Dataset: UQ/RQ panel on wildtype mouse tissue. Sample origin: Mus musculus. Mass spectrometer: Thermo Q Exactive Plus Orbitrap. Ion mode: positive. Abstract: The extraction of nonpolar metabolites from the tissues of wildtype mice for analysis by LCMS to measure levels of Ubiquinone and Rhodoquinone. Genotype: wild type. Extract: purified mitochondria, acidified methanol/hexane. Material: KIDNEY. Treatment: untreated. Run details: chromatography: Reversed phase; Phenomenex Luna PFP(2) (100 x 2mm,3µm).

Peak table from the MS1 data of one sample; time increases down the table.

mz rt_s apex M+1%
861.522 164 5.5e4 42
858.506 165 5.6e4 -
814.550 165 7.2e4 -
824.619 165 4.1e4 -
798.586 166 5.1e4 -
863.553 166 4.2e4 -
778.512 166 5.0e4 -
848.601 166 4.3e4 47
839.566 167 6.5e4 -
858.532 168 5.3e4 -
848.603 168 4.6e4 -
861.523 169 5.7e4 -
839.565 169 6.5e4 -
902.592 169 3.8e4 -
838.558 170 1.7e5 -
848.587 170 5.0e4 -
839.539 170 6.3e4 -
861.546 170 5.0e4 -
859.539 171 1.1e5 -
801.699 171 5.8e4 -
822.598 171 4.0e4 -
805.557 171 3.8e4 -
607.485 171 4.9e4 54
804.555 172 7.4e4 -
650.517 172 5.6e4 -
830.573 172 5.5e4 -
794.575 172 5.3e4 -
902.583 172 4.9e4 -
648.525 172 4.6e4 64
826.556 172 4.2e4 -
838.558 172 1.7e5 -
756.553 172 1.2e5 47
828.551 172 6.8e4 67
824.568 172 5.3e4 -
671.534 172 1.8e5 52
798.557 172 7.4e4 -
848.580 172 5.6e4 -
860.624 172 4.5e4 -
801.676 173 5.4e4 -
840.557 174 7.1e4 -
798.586 174 5.7e4 -
848.600 175 4.2e4 -
838.535 175 1.8e5 -
861.524 175 5.4e4 -
858.533 175 5.3e4 -
861.548 175 4.9e4 -
824.618 175 4.4e4 -
839.540 176 7.1e4 -
801.677 176 5.3e4 -
902.580 178 3.8e4 -
838.559 179 1.7e5 -
863.556 179 4.1e4 -
801.677 183 5.8e4 -
848.601 183 3.9e4 64
839.540 183 6.4e4 -
814.549 184 6.8e4 -
838.536 191 1.8e5 -
863.550 193 3.8e4 -
801.700 197 6.7e4 -
864.558 197 4.6e4 -
798.608 198 5.8e4 -
860.531 201 6.3e4 -
848.602 202 4.6e4 -
838.536 203 1.9e5 -
907.545 204 4.1e4 -
907.512 206 4.0e4 -
838.559 207 1.7e5 -
814.550 208 6.6e4 -
839.541 208 6.2e4 -
736.476 208 1.1e5 -
737.488 208 6.6e4 -
798.608 208 4.9e4 -
860.507 211 6.5e4 -
907.513 215 4.9e4 -
838.560 216 1.7e5 -
857.530 216 4.2e4 -
860.509 220 6.6e4 -
700.576 221 5.7e4 -
907.545 221 4.1e4 -
763.608 226 1.2e5 -
860.534 231 6.8e4 -
858.531 231 7.1e4 -
841.564 231 4.1e4 -
861.527 232 6.8e4 -
918.544 232 5.5e4 56
913.579 232 4.5e4 -
877.564 233 3.9e4 -
891.593 234 4.4e4 -
654.551 234 6.9e4 -
631.563 234 6.0e4 -
817.717 234 3.8e4 -
675.567 235 1.8e5 49
840.564 235 1.0e5 -
860.620 235 8.9e4 -
817.453 235 7.9e4 -
826.571 235 7.0e4 -
894.708 235 3.8e4 89
804.555 236 1.4e5 56
828.548 236 1.3e5 60
794.575 236 1.1e5 39
